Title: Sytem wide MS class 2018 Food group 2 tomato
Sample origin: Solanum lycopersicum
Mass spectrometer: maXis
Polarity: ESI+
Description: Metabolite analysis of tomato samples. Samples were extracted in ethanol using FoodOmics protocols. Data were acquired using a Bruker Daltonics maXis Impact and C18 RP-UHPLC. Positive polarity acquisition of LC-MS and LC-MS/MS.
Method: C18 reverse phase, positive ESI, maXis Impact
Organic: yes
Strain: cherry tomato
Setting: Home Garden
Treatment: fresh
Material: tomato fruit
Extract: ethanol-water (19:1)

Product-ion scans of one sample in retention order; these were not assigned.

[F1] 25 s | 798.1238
w [≤ 5 %] | 162.084 178.106 623.031
m [5–25 %] | 161.079 177.102 622.028
vs [> 60 %] | 160.076

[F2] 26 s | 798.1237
w [≤ 5 %] | 178.107 623.030
m [5–25 %] | 161.079 177.103 622.028
vs [> 60 %] | 160.076

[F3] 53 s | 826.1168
w [≤ 5 %] | 146.060 189.074 206.101 540.008 624.035
m [5–25 %] | 188.071 205.098 623.031
vs [> 60 %] | 622.029

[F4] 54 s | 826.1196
w [≤ 5 %] | 146.060 189.074 206.101 540.008 624.035
m [5–25 %] | 205.098 623.030
s [25–60 %] | 188.071
vs [> 60 %] | 622.029

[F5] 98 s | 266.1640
w [≤ 5 %] | 165.057
m [5–25 %] | 112.112 124.048 137.056 222.114
vs [> 60 %] | 123.044

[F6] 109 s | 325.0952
w [≤ 5 %] | 145.027 218.994
m [5–25 %] | 119.049 148.048 165.054
s [25–60 %] | 163.039
vs [> 60 %] | 147.044

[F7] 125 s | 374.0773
w [≤ 5 %] | 255.016
m [5–25 %] | 117.033 124.994 143.001 145.027 164.044 213.007 215.051 237.009 273.031 274.033
s [25–60 %] | 135.045
vs [> 60 %] | 163.041

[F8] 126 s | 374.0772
w [≤ 5 %] | 124.989 170.999 267.038
m [5–25 %] | 117.036 135.046 145.027 164.042 237.005 255.016 273.031
vs [> 60 %] | 163.039

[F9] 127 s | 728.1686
w [≤ 5 %] | 185.019 215.053 356.103 359.076 371.168 374.077 379.096 411.060
m [5–25 %] | 164.043 355.101 375.126 378.087
s [25–60 %] | 163.040
vs [> 60 %] | 377.085

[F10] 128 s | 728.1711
w [≤ 5 %] | 145.028 164.045 185.020 215.045 355.102 359.077 371.178 374.074 375.129 411.066 622.023
m [5–25 %] | 378.089
s [25–60 %] | 163.039
vs [> 60 %] | 377.085

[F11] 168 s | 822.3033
w [≤ 5 %] | 409.116
m [5–25 %] | 142.087 145.029 146.034 160.099 178.059 321.095 322.152 339.105 437.101 498.193 644.009 822.303
vs [> 60 %] | 177.056

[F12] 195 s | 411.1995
m [5–25 %] | 202.051 203.054
vs [> 60 %] | 411.200
